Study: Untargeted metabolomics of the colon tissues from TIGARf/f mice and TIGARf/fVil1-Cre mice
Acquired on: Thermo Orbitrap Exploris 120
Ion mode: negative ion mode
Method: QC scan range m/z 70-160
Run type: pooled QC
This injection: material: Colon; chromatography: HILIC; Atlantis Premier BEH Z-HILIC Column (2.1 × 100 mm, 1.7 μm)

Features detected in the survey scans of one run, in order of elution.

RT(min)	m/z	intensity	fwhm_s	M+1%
1.67	141.010	1.2e4	17	-
1.67	111.031	9.5e3	5	-
1.67	120.026	7.3e3	2	-
1.68	114.056	3.6e4	22	-
1.68	72.993	2.4e4	15	-
1.68	142.999	1.2e4	8	-
1.69	123.902	7.4e4	18	-
1.69	118.051	8.0e3	98	-
1.69	104.013	6.1e4	3	-
1.69	75.009	4.6e4	4	-
1.69	112.023	6.7e3	13	-
1.71	109.016	7.0e4	4	-
1.71	123.031	7.7e3	5	-
1.72	93.009	4.3e4	2	-
1.73	94.030	8.1e3	4	-
1.74	75.009	4.3e4	2	-
1.74	117.929	2.6e4	8	-
1.74	103.018	1.8e4	7	-
1.74	118.016	8.3e4	5	-
1.74	92.013	3.7e4	1	-
1.75	126.031	8.1e4	7	-
1.75	74.025	7.1e4	7	-
1.75	92.013	4.0e4	6	-
1.76	119.036	2.2e4	10	-
1.77	86.000	7.5e4	6	-
1.77	129.019	6.1e3	3	-
1.78	126.031	8.4e4	3	-
1.78	112.023	6.1e3	2	-
1.79	112.986	7.1e4	6	-
1.79	122.024	1.0e4	108	-
1.79	118.016	8.9e4	2	-
1.79	75.009	5.1e4	6	-
1.79	136.026	5.1e4	43	-
1.79	92.025	4.8e4	7	-
1.79	108.032	3.9e4	10	-
1.79	112.999	3.4e4	21	-
1.79	123.031	7.1e3	3	-
1.80	145.027	9.6e4	11	-
1.80	121.016	9.4e4	121	-
1.80	98.025	6.3e4	4	-
1.80	79.018	3.6e4	6	-
1.80	108.020	2.9e4	3	-
1.80	72.993	2.6e4	13	-
1.80	152.023	2.4e4	2	-
1.80	122.035	2.1e4	16	-
1.80	103.018	2.1e4	5	-
1.80	87.009	1.9e4	76	-
1.80	107.012	1.8e4	20	7
1.80	150.018	1.6e4	4	-
1.81	84.991	1.3e5	4	2
1.81	119.036	2.6e4	19	-
1.81	146.959	1.6e4	7	-
1.81	141.010	1.4e4	18	-
1.81	82.017	1.2e4	116	-
1.81	94.030	8.7e3	4	-
1.82	74.025	7.6e4	2	-
1.82	90.010	3.6e4	11	-
1.82	106.028	3.1e4	17	8
1.82	130.028	1.2e4	100	-
1.82	123.031	7.9e3	3	-
1.82	112.047	5.9e3	14	-
1.83	104.013	8.0e4	5	-
1.83	87.045	3.2e4	10	-
1.83	116.934	2.2e4	7	-
1.83	99.020	1.2e4	106	-
1.83	95.036	8.8e3	89	-
1.83	94.041	5.9e3	112	-
1.84	103.957	2.4e4	43	-
1.84	120.037	9.3e3	11	-
1.84	80.965	8.1e3	3	-
1.85	74.025	7.5e4	2	-
1.85	132.868	3.2e4	3	-
1.85	136.007	2.4e4	3	-
1.85	124.052	7.5e3	54	-
1.86	87.045	4.4e4	3	6
1.87	112.047	6.0e3	13	-
1.87	85.001	5.6e3	9	-
1.87	109.016	7.7e4	12	-
1.87	112.986	7.1e4	4	-
1.87	104.013	7.1e4	2	-
1.87	111.031	1.1e4	12	-
1.87	138.056	4.9e3	4	-
1.88	123.031	7.2e3	2	-
1.89	118.016	9.2e4	17	-
1.89	75.009	4.8e4	4	-
1.89	92.013	4.1e4	9	-
1.89	132.868	3.7e4	3	-
1.89	116.072	3.5e4	20	-
1.90	112.023	6.9e3	5	-
1.91	119.947	4.2e4	10	-
1.91	71.014	2.8e4	29	-
1.91	120.039	6.9e3	5	-
1.91	122.035	2.2e4	9	-
1.92	130.087	5.4e4	71	-
1.92	114.056	3.9e4	7	-
1.92	123.031	1.0e4	12	-
1.92	118.030	5.9e3	14	-
1.93	135.042	1.2e5	6	-
1.93	136.015	1.2e4	30	-
1.94	109.016	7.5e4	2	-
1.94	104.013	7.5e4	3	-
1.94	93.009	6.0e4	4	-
1.94	96.009	4.2e4	9	-
1.94	118.005	5.3e3	18	-
1.95	103.018	2.0e4	14	-
1.95	143.108	5.6e4	23	-
1.95	112.922	4.6e4	10	-
1.95	83.027	8.6e3	5	-
1.95	94.030	8.4e3	7	-
1.95	129.019	7.8e3	10	-
1.96	145.027	8.6e4	4	-
1.96	86.000	7.5e4	4	-
1.96	112.986	7.5e4	3	-
1.96	87.009	3.7e4	6	-
1.96	123.009	5.7e3	16	-
1.97	109.016	7.6e4	2	-
1.97	130.087	5.4e4	6	-
1.97	118.030	6.1e3	5	-
1.98	104.013	6.9e4	2	-
1.98	123.902	6.6e4	4	-
1.98	111.031	1.1e4	13	-
1.99	74.025	7.9e4	9	-
1.99	112.055	1.1e4	2	-
2.00	75.009	4.9e4	4	-
2.01	98.025	8.1e4	8	-
2.01	104.013	6.8e4	4	-
2.02	119.947	4.2e4	4	-
2.03	135.042	1.2e5	2	-
2.03	92.013	4.2e4	2	-
2.04	114.056	3.9e4	11	-
2.04	79.018	3.7e4	3	-
2.04	102.056	2.1e4	27	-
2.04	146.958	1.8e4	20	-
2.04	141.010	1.7e4	19	-
2.05	73.029	1.1e5	6	-
2.06	126.031	1.1e5	17	-
2.06	86.000	7.6e4	9	-
2.06	130.087	5.5e4	11	-
2.06	110.036	2.2e4	78	-
2.06	122.024	1.3e4	25	-
2.07	75.009	5.1e4	8	-
2.08	80.002	1.3e5	5	-
2.08	135.042	1.2e5	2	-
2.08	145.027	8.9e4	6	-
2.08	104.013	7.3e4	8	-
2.08	112.015	5.3e4	17	-
2.08	116.025	1.8e4	24	-
2.08	107.012	1.6e4	4	-
2.08	136.015	1.0e4	3	-
2.08	118.030	6.2e3	4	-
2.09	112.986	7.4e4	9	-
2.10	123.902	6.7e4	6	-
2.10	112.922	4.9e4	7	-
2.10	113.055	2.8e4	3	-
2.10	114.921	1.7e4	150	-
2.10	146.953	5.2e3	10	-
2.11	92.013	4.2e4	5	-
2.12	126.031	1.0e5	2	-
2.12	145.027	9.0e4	3	-
2.12	117.056	3.2e4	4	5
2.12	123.031	7.3e3	2	-
2.12	83.027	6.3e3	2	-
2.12	84.991	1.3e5	8	-
2.12	79.018	3.7e4	9	-
2.13	96.009	3.6e4	11	-
2.15	126.031	1.0e5	2	-
2.15	112.986	7.1e4	6	-
2.15	119.947	4.6e4	4	-
2.16	86.000	7.7e4	4	-
2.16	109.016	7.6e4	3	-
2.16	90.010	3.5e4	6	-
2.16	112.999	3.4e4	4	-
2.16	150.042	9.1e3	4	-
2.16	120.026	6.4e3	2	-
2.17	145.027	8.9e4	3	-
2.17	120.026	1.1e4	12	-
2.17	123.031	7.4e3	3	-
2.17	112.023	7.4e3	26	-
2.18	103.040	3.7e4	4	7
2.18	117.056	2.1e4	4	-
2.19	75.009	5.2e4	3	3
2.19	108.032	4.1e4	18	-
2.19	115.040	2.1e4	47	-
2.19	141.010	1.7e4	6	-
2.19	87.045	1.3e4	52	-
2.19	141.026	5.7e3	3	-
2.20	118.016	9.2e4	4	-
2.20	97.029	4.9e3	11	-
2.21	124.052	6.9e3	44	-
2.21	74.025	9.0e4	15	-
2.21	116.072	3.9e4	19	-
2.21	141.010	1.8e4	13	-
2.21	93.017	6.0e3	13	-
2.23	135.042	1.2e5	4	-
2.23	101.061	9.8e4	5	-
2.23	86.000	7.4e4	4	-
2.23	130.087	5.3e4	2	-
2.23	75.009	5.2e4	2	-
2.23	112.015	5.1e4	9	-
2.23	108.032	4.0e4	2	-
2.23	113.055	3.1e4	11	-
2.23	111.031	1.1e4	7	-
2.24	146.976	7.8e3	11	-
2.25	84.991	1.3e5	6	-
2.25	112.986	7.0e4	3	-
2.25	119.036	2.8e4	17	-
2.25	132.868	3.9e4	19	-
2.25	71.014	2.8e4	3	-
2.25	146.979	4.8e3	3	-
2.26	103.976	5.0e3	6	-
2.27	92.025	5.5e4	15	-
2.27	143.108	5.1e4	151	-
2.27	112.922	4.8e4	3	-
2.27	108.032	4.1e4	4	-
2.27	146.958	2.1e4	16	-
2.27	157.971	6.1e3	14	-
2.28	136.026	5.1e4	11	-
2.28	93.010	4.6e4	3	-
2.28	71.014	3.1e4	3	-
2.29	129.056	2.7e4	10	-
2.29	112.015	5.3e4	7	-
2.29	94.030	8.2e3	4	-
2.30	126.031	1.1e5	12	-
2.30	116.072	4.0e4	8	-
2.30	79.018	3.9e4	9	7
2.30	146.973	1.9e4	17	-
2.30	147.038	6.9e3	11	-
2.30	123.009	5.4e3	12	-
2.31	119.017	8.9e4	19	-
2.31	112.986	7.1e4	4	-
2.31	90.010	3.8e4	12	-
2.31	122.035	2.4e4	21	-
2.31	129.019	9.6e3	22	-
2.31	116.918	5.1e3	10	-
2.31	97.029	4.7e3	3	-
2.32	73.029	1.1e5	5	-
2.32	145.027	9.3e4	12	-
2.32	74.025	9.1e4	3	-
2.32	104.013	7.9e4	10	-
2.32	114.056	4.4e4	5	-
2.32	112.999	3.3e4	7	-
2.32	127.040	1.2e4	4	-
2.32	123.031	1.0e4	7	-
2.33	136.026	4.8e4	2	-
2.33	123.019	3.6e4	25	-
2.33	71.014	3.2e4	7	-
2.33	80.917	1.9e4	32	-
2.33	134.050	4.7e3	4	-
2.33	111.020	1.2e5	3	-
2.33	118.016	9.5e4	9	-
2.33	101.061	9.2e4	3	-
2.33	123.902	6.0e4	3	-
2.34	75.009	5.6e4	9	3
2.34	114.056	4.3e4	1	-
2.34	85.001	4.8e3	10	-
2.35	112.986	6.0e4	1	-
2.35	123.031	8.7e3	4	-
2.35	94.030	7.8e3	3	-
2.35	141.030	5.2e3	11	-
2.36	112.922	5.0e4	2	-
2.36	112.054	1.3e4	1	-
2.36	129.019	8.3e3	2	-
2.36	89.028	6.6e3	10	-
2.36	112.057	5.6e3	4	-
2.37	74.025	8.7e4	3	-
2.37	112.986	7.2e4	3	-
2.37	114.056	3.8e4	2	-
2.37	103.040	2.4e4	5	-
2.37	125.011	5.5e3	36	-
2.37	116.934	1.3e4	6	-
2.38	126.031	1.0e5	2	-
2.40	73.029	9.7e4	7	-
2.40	119.947	7.3e4	5	-
2.40	86.000	7.3e4	12	-
2.40	104.013	7.0e4	2	-
2.40	134.895	6.9e4	10	-
2.40	123.902	6.8e4	7	-
2.40	122.024	1.3e4	32	-
2.40	112.041	1.3e4	9	-
2.40	111.031	1.1e4	6	-
2.41	98.949	1.0e5	19	-
2.41	121.944	3.0e4	23	-
2.41	99.926	2.6e4	15	-
2.41	112.015	5.3e4	7	-
2.42	75.009	5.5e4	4	-
2.42	136.026	5.2e4	7	5
2.42	96.009	3.5e4	95	-
2.42	112.023	9.1e3	3	-
2.42	134.050	5.0e3	5	-
2.43	98.949	9.2e4	2	-
2.43	104.013	7.8e4	9	-
2.43	114.056	4.2e4	5	-
2.43	123.019	3.3e4	7	-
2.43	129.056	2.7e4	5	8
2.43	116.972	2.5e4	29	-
2.43	129.019	9.9e3	7	-
2.44	135.042	1.3e5	8	-
2.44	101.061	9.1e4	12	-
2.44	74.025	9.0e4	3	-
2.44	112.986	7.4e4	2	-
2.44	132.012	1.2e4	6	-
2.45	112.922	4.7e4	6	-
2.45	132.868	4.5e4	14	-
2.45	112.999	3.2e4	3	-
2.45	89.028	6.3e3	6	-
2.45	123.902	6.9e4	3	-
2.45	71.014	2.5e4	2	-
2.45	111.031	1.2e4	3	-
2.45	105.989	5.5e3	37	-
2.46	90.010	3.4e4	4	-
2.46	125.043	2.5e4	45	-
2.46	103.040	2.1e4	5	-
2.46	106.041	9.4e3	2	-
2.46	146.976	6.8e3	7	-
2.47	74.025	8.9e4	2	-
2.48	134.895	8.7e4	5	-
2.48	100.946	3.7e4	19	-
2.48	123.031	9.4e3	9	-
2.48	97.004	9.0e3	4	-
2.49	73.029	9.6e4	3	-
2.49	94.981	4.9e4	22	-
2.49	79.018	3.8e4	9	5
2.49	118.927	7.6e3	30	-
2.49	114.031	6.3e3	3	-
2.49	112.057	5.1e3	6	-
2.49	84.991	1.2e5	2	-
2.49	112.922	4.7e4	6	-
2.49	112.999	3.4e4	5	-
2.49	157.036	7.8e3	2	-
2.49	112.046	5.5e3	6	-
2.50	141.010	1.8e4	12	-
2.50	112.023	6.5e3	5	-
2.50	123.009	4.7e3	16	-
2.51	118.016	9.2e4	8	-
2.51	145.027	9.2e4	4	-
2.51	92.013	4.5e4	5	-
2.51	108.032	4.0e4	10	-
2.51	114.056	4.0e4	4	-
2.52	92.026	4.3e4	3	-
2.52	116.072	3.8e4	9	-
2.52	90.010	3.4e4	2	-
2.52	71.014	3.4e4	6	6
2.52	97.029	4.7e3	13	-
2.53	112.986	6.0e4	2	-
2.53	79.018	3.8e4	5	-
2.53	74.025	9.1e4	5	-
2.53	134.895	9.0e4	3	-
2.53	75.009	5.7e4	3	4
2.53	137.010	1.2e4	83	-
2.53	94.030	8.8e3	9	-
2.54	136.026	4.9e4	8	6
2.55	86.000	7.3e4	11	-
2.55	121.944	3.3e4	7	-
2.55	141.010	2.0e4	8	-
2.55	146.960	2.0e4	4	-
2.55	118.005	5.8e3	38	-
2.55	146.955	5.7e3	5	-
2.56	103.018	1.9e4	2	-
2.56	103.040	2.1e4	4	-
2.57	92.013	4.2e4	2	-
2.57	116.072	4.1e4	10	-
2.57	129.056	2.5e4	15	-
2.57	129.019	2.0e4	15	-
2.57	83.026	9.2e3	13	-
2.57	112.023	9.2e3	6	-
2.57	118.030	6.5e3	5	-
2.58	101.061	8.3e4	6	-
2.59	130.087	9.2e4	4	-
2.59	93.009	4.8e4	11	-
2.60	134.895	9.8e4	5	-
2.60	74.025	9.0e4	3	-
2.60	119.947	8.6e4	7	-
2.60	132.868	4.1e4	9	-
2.60	113.055	3.4e4	46	-
2.60	145.051	1.1e4	4	-
2.60	73.029	9.5e4	9	-
2.60	118.918	6.2e3	21	-
2.61	126.031	1.1e5	14	-
2.61	75.009	6.1e4	5	-
2.62	112.922	4.9e4	9	-
2.63	127.015	3.1e4	4	-
2.63	71.014	2.9e4	8	-
2.63	103.018	2.1e4	7	-
2.64	152.002	7.4e4	2	-
2.64	141.011	1.7e4	7	-
2.64	121.944	3.6e4	3	-
2.64	112.999	3.3e4	4	-
2.64	146.959	2.2e4	8	-
2.65	136.026	5.0e4	4	-
2.65	92.013	4.5e4	5	-
2.65	79.018	3.9e4	5	-
2.66	118.016	9.1e4	6	-
2.66	112.015	5.5e4	8	-
2.66	132.868	4.4e4	4	-
2.66	117.929	2.9e4	39	-
2.66	111.031	1.3e4	11	-
2.66	153.006	6.4e3	3	-
2.67	108.032	4.0e4	6	5
2.67	110.025	1.5e4	49	-
2.68	122.035	2.3e4	26	-
